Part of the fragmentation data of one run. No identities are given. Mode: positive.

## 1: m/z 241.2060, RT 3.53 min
# Less abundant [5-25%]
185.1239	201.0988	223.9232
# Abundant [above 25% of base peak]
81.0688	123.1157	157.0839	172.9977	195.1244	203.9128	212.9203	221.9261	223.1228	225.0033	230.9444

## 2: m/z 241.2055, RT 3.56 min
# Less abundant [5-25%]
123.1192	140.1397	223.0910
# Abundant [above 25% of base peak]
89.0586	124.1250	157.0092	194.9118	195.1232	202.9533	212.9228	215.9289	223.9288	230.9345

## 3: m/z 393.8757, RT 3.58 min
# Less abundant [5-25%]
102.0701	107.0705	124.0826	131.0712	144.0802	146.0915	155.0990	164.1052	175.0951	178.1153	189.0406	190.1191	199.1244	221.1376	222.1418	233.0596	251.0810	256.8920	277.1022	303.1106	327.1972	349.1832	371.2206	376.2029	391.1949
# Abundant [above 25% of base peak]
89.0608	133.0871	177.1115	283.1737	393.8718

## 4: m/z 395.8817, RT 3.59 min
# Low abundance [below 5%]
135.9419	189.0457	219.1281	295.0012	349.1715	389.8635
# Less abundant [5-25%]
80.0539	102.0677	124.0798	131.0693	146.0925	155.0985	166.0929	175.0960	181.0466	188.1099	193.0666	221.1405	225.1083	239.1274	239.1524	262.9153	265.1627	283.1748	293.8466	309.1883	327.1987	352.9109	354.8858	393.2087	394.2035	395.8771
# Abundant [above 25% of base peak]
89.0606	133.0859	177.1142	393.8717

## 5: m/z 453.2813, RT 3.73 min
# Less abundant [5-25%]
87.0492	90.0652	95.0485	124.0805	131.0709	134.0877	155.1005	164.1051	166.0885	175.0935	178.1104	188.1043	193.9432	196.0853	199.1252	210.1175	221.1441	239.1514	243.1516	244.1483	265.1634	305.1557	309.1889	327.2060	368.8854	393.2075	396.8550	412.2427	416.2694	437.2293	451.2606
# Abundant [above 25% of base peak]
89.0612	133.0873	177.1122	283.1742

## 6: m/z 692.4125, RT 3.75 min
# Less abundant [5-25%]
90.0639	117.0925	178.1208	184.0765	221.1376	243.1529	247.1199	262.0648	283.1742	327.2074	341.8965	369.0458	372.9974	403.1250	407.8579	414.1354	415.2473	446.9056	459.3293	460.2751	498.6000	509.3094	510.9384	543.1008	549.3645	566.7913	591.4399	617.3711	626.8923	646.2567	655.5207	689.8770	690.3990
# Abundant [above 25% of base peak]
89.0617	133.0854	177.1152

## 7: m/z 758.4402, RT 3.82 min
# Less abundant [5-25%]
87.0395	131.0671	161.0749	175.0996	178.1164	180.0805	219.1198	221.1508	239.0622	239.1560	265.1681	309.2010	328.2041	355.2861	395.2079	465.8200	468.8608	479.2505	493.2919	503.2445	526.6151	538.8243	545.9321	582.3579	609.7424	617.8156	625.3209	755.4766	756.4432	756.9362
# Abundant [above 25% of base peak]
89.0582	133.0881	177.1139	327.1944	353.2137	371.2261

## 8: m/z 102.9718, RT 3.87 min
# Low abundance [below 5%]
97.1109
# Abundant [above 25% of base peak]
79.0183	84.9573	97.0305	102.9693

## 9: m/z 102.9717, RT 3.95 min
# Less abundant [5-25%]
85.9624	102.9733
# Abundant [above 25% of base peak]
79.0193	84.9612	97.0292

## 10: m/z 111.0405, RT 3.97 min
# Low abundance [below 5%]
81.9977
# Less abundant [5-25%]
91.0128	97.9961	99.0145
# Abundant [above 25% of base peak]
88.0232	97.0273

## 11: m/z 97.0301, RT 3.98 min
# Less abundant [5-25%]
95.0332
# Abundant [above 25% of base peak]
77.0201	78.9976

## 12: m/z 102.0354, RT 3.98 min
# Low abundance [below 5%]
97.0263
# Less abundant [5-25%]
79.0152	84.0141	88.0267
# Abundant [above 25% of base peak]
84.9600

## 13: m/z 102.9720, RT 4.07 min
# Less abundant [5-25%]
86.1020	99.0226	100.0317
# Abundant [above 25% of base peak]
84.9603	88.0242	97.0319

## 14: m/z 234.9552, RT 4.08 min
# Low abundance [below 5%]
225.1230
# Less abundant [5-25%]
110.0707	161.0962	175.9355	177.0222	198.9328	207.0524	215.0430	219.0496
# Abundant [above 25% of base peak]
96.9996	234.9524

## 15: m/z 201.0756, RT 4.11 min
# Low abundance [below 5%]
166.9822	176.9875	182.9309	185.1492
# Less abundant [5-25%]
97.9923	158.9720	165.9777	184.9678	194.9880
# Abundant [above 25% of base peak]
201.0738

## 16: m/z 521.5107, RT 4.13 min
# Less abundant [5-25%]
99.0478	131.0665	133.0811	149.0581	154.9608	185.0753	199.1225	251.0831	315.1671	321.9284	325.1514	337.9961	377.1507	446.8490	464.5175	476.8276	483.6561	491.2379	494.3002	498.6023	507.1405	507.9977	509.5089	510.7974
# Abundant [above 25% of base peak]
150.9689	189.0550	231.0990	233.0687	271.9186	400.1746	409.2057	447.1931	469.2497	498.4943	500.2097	507.4965

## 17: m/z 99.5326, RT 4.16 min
# Low abundance [below 5%]
89.1066
# Less abundant [5-25%]
88.0507
# Abundant [above 25% of base peak]
79.0177	88.0252	97.0298

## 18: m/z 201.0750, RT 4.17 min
# Less abundant [5-25%]
129.0524	137.0932	176.9812	182.9335	182.9826	194.1133
# Abundant [above 25% of base peak]
201.0745

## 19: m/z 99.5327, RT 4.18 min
# Abundant [above 25% of base peak]
79.0199	88.0217	97.0286

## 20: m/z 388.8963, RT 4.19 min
# Abundant [above 25% of base peak]
140.0332	212.9110	212.9930	246.0761	248.9378	251.9153	261.0617	266.8905	271.9140	275.0786	278.9231	280.8361	280.8898	284.8605	287.8461	298.8340	302.1223	313.1743	316.8557	318.8533	318.8749	332.8721	334.8719	338.8994	341.2339	352.8666	352.9193	353.8709	361.3852	364.9060	368.8832	370.8804	387.1440	387.2019	387.2309	388.8941

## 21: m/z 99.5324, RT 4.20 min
# Less abundant [5-25%]
79.8744
# Abundant [above 25% of base peak]
79.0190	88.0233	88.0421	97.0298	97.0397

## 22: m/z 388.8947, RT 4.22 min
# Abundant [above 25% of base peak]
202.1035	205.1210	247.1898	263.0753	270.9167	274.8875	283.1736	283.9134	284.8651	285.1827	290.8961	292.3639	292.8999	299.8856	301.8981	308.9078	309.0098	316.8525	320.8783	330.8691	332.8571	337.8878	341.8634	350.8737	352.8698	360.2256	367.6950	368.8743	370.3814	370.8848	372.8721	380.3824	382.0824	386.2077	386.8830	387.2089

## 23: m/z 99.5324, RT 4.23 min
# Low abundance [below 5%]
80.9879
# Less abundant [5-25%]
78.9997	87.0050	91.0298
# Abundant [above 25% of base peak]
79.0195	88.0233	97.0292

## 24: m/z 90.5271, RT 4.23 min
# Less abundant [5-25%]
88.2037
# Abundant [above 25% of base peak]
79.0167	88.0259

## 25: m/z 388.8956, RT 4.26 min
# Less abundant [5-25%]
247.8699	291.9099	331.2047	359.2475	387.3253
# Abundant [above 25% of base peak]
133.0833	165.1317	185.0187	217.1211	220.9251	222.8779	225.8388	243.2039	265.1494	265.8831	275.8661	298.3376	321.3887	330.3861	332.8668	333.3548	336.8884	346.8720	350.8758	352.8668	353.8341	354.8748	355.8615	358.3557	364.1974	368.8838	369.8811	370.8848	371.8761	372.8792	388.8938

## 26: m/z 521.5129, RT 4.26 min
# Less abundant [5-25%]
133.0850	168.1092	201.1098	213.1211	232.9390	268.9155	277.0980	278.1065	286.8631	304.8358	304.9233	324.1241	324.7828	339.1894	361.0227	387.2939	397.4890	409.9609	410.8576	411.7568	430.2771	437.8569	438.8382	441.0508	451.4997	463.1422	485.2047	498.1444	500.1111	508.4984	511.9964	516.4987	519.3301
# Abundant [above 25% of base peak]
498.4890	507.4978	507.9933

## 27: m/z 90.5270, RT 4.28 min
# Less abundant [5-25%]
79.0198	79.5202	88.5284
# Abundant [above 25% of base peak]
88.0242

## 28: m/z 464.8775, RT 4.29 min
# Less abundant [5-25%]
101.0613	133.0841	191.0645	225.1107	297.8429	298.8329	314.8644	319.0349	323.3799	334.9918	336.6543	339.8954	350.8782	356.8158	358.8000	368.8819	377.9017	390.8098	394.8275	402.9720	429.2652	430.2670	430.8552	442.8376	452.4974
# Abundant [above 25% of base peak]
320.8834	330.8859	360.3903	374.8161	392.8421	410.8316	411.8304	428.8473	446.8555	447.8601	463.2804

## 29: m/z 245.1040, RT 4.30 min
# Less abundant [5-25%]
203.9692
# Abundant [above 25% of base peak]
97.9918	162.0512	182.9432	183.9525	186.9155	189.1106	214.1023	236.0965

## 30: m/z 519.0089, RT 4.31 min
# Less abundant [5-25%]
89.0609	189.0956	215.0838	218.0974	227.9254	253.1796	254.9493	257.1335	267.1449	331.1299	331.8848	350.8614	357.1809	388.3213	406.8029	415.9330	451.4766	452.0012	454.9333	473.1582	477.8705	480.4254	488.2573	498.4781	498.6089	499.9753	507.3143	507.9862	508.0189	508.1474	509.9967
# Abundant [above 25% of base peak]
117.0890	133.0868	507.4979

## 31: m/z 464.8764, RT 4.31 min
# Less abundant [5-25%]
133.0862	230.0544	264.8842	269.9320	280.0193	309.8660	312.8369	313.1051	325.1051	331.8989	334.8739	339.8875	350.8798	368.8905	370.8914	375.8295	382.3381	392.8754	393.8215	411.8344	423.3890	428.1760	447.1591	447.8604	451.2364	463.2805
# Abundant [above 25% of base peak]
305.8326	314.8547	315.8559	359.8694	374.8219	392.8326	410.8380	428.8510	446.8594	464.8777

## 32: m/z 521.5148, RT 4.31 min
# Less abundant [5-25%]
147.1010	152.0664	154.0859	173.1080	177.9846	202.1199	260.0097	285.8763	289.1131	289.9387	294.1445	323.0209	336.3805	337.9407	343.8282	383.1473	397.4806	407.8840	422.1846	432.1873	446.7928	451.4951	460.4937	498.6685	504.0077	509.5419
# Abundant [above 25% of base peak]
133.0912	224.9313	285.1491	498.4933	507.5030	507.9890	516.4948	519.2858	519.3326	519.8410

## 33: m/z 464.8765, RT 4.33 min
# Less abundant [5-25%]
195.1417	201.0763	247.0492	264.8488	290.8948	293.8757	320.8754	338.8906	342.1473	347.1422	376.8610	386.8927	392.8268	404.1444	410.8538	411.1746	418.6963	420.1659	428.9598	432.0154	439.3411	445.2317	448.3295	463.2756
# Abundant [above 25% of base peak]
316.8666	329.8715	332.8838	349.1680	350.8652	356.8113	368.8878	376.8015	428.8456	435.8436	446.8624	464.8756

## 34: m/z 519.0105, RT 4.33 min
# Less abundant [5-25%]
113.0601	145.0569	155.0165	233.0683	271.1543	327.2000	339.9769	360.3069	362.3749	375.1905	404.4792	404.8416	414.8333	425.4695	442.4837	446.1919	447.8177	453.4947	453.9693	458.8434	461.7978	474.6971	490.8936	494.7789	496.5747	501.3220	503.7907	506.8573	513.7685	517.2158	517.3123	517.3681	519.0043
# Abundant [above 25% of base peak]
498.4921	507.5003	510.0137

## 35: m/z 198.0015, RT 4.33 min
# Less abundant [5-25%]
157.9822	158.0081	176.9830	182.0789	193.9722
# Abundant [above 25% of base peak]
106.9619	144.9633	156.9590	157.0205	174.9887	194.9931

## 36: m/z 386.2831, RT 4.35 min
# Less abundant [5-25%]
109.1013	121.1055	129.1034	136.0893	156.0759	172.0896	182.0886	185.1289	194.0885	195.0935	201.1388	228.1187	245.1497	248.1360	262.1501	292.9066	298.8387	310.9121	314.8637	321.3764	325.3176	333.1720	334.8564	338.0988	340.2760	341.2755	350.0080	350.8792	351.0393	360.3697	364.8777	368.8727	369.8783	377.3665
# Abundant [above 25% of base peak]
370.8769	386.2857

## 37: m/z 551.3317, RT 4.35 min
# Less abundant [5-25%]
87.0431	103.0807	115.0748	156.0765	156.9821	161.1191	177.1175	191.1307	204.1420	246.0719	308.3385	319.1554	340.8897	345.1986	351.0163	351.2145	369.3560	373.0166	377.8679	386.1289	393.2145	399.3471	429.0562	434.2460	451.9378	488.7160	489.8095	519.5032	531.3185	536.7325	543.9729	548.8378	549.3550
# Abundant [above 25% of base peak]
133.0874	233.0656	551.3246

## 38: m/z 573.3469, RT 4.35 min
# Abundant [above 25% of base peak]
87.0434	147.0987	161.1221	189.0401	236.1033	251.0851	268.0806	292.8992	301.9249	311.9072	330.3751	333.8130	348.3831	348.6869	351.8156	354.8267	363.2032	372.8483	390.8440	429.3310	446.8449	448.0916	448.8576	458.8230	469.1154	474.8676	497.4704	513.0184	531.7837	537.7599	543.0911	551.2995	570.9542	571.3497	571.7848	573.3431

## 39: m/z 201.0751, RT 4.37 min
# Low abundance [below 5%]
116.0345	135.1205	164.9684	176.0898
# Less abundant [5-25%]
154.9614	182.9755	184.9652	194.9943
# Abundant [above 25% of base peak]
201.0742

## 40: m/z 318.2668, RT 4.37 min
# Low abundance [below 5%]
139.1056	187.0326	244.2168	252.0443	254.9166	259.1801	260.9097	265.0729	266.9600	283.0519	297.9027	299.0768	316.3910
# Less abundant [5-25%]
134.0804	187.9058	190.8827	196.9125	203.9153	205.9190	223.0745	223.9307	228.2324	232.9366	240.8944	241.9437	248.9480	256.2254	260.1267	262.9116	290.8952	298.8878	306.9012	311.1916	316.2469
# Abundant [above 25% of base peak]
318.2635

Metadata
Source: Homo sapiens
Instrument: maXis
Sample: extract: ethanol-water 1:1; method: C18 reverse phase, ESI positive, maXis; material: facial skin swab; clinical group: healthy
Project: Shiseido skin samples
Keywords: skin, beauty products
MassIVE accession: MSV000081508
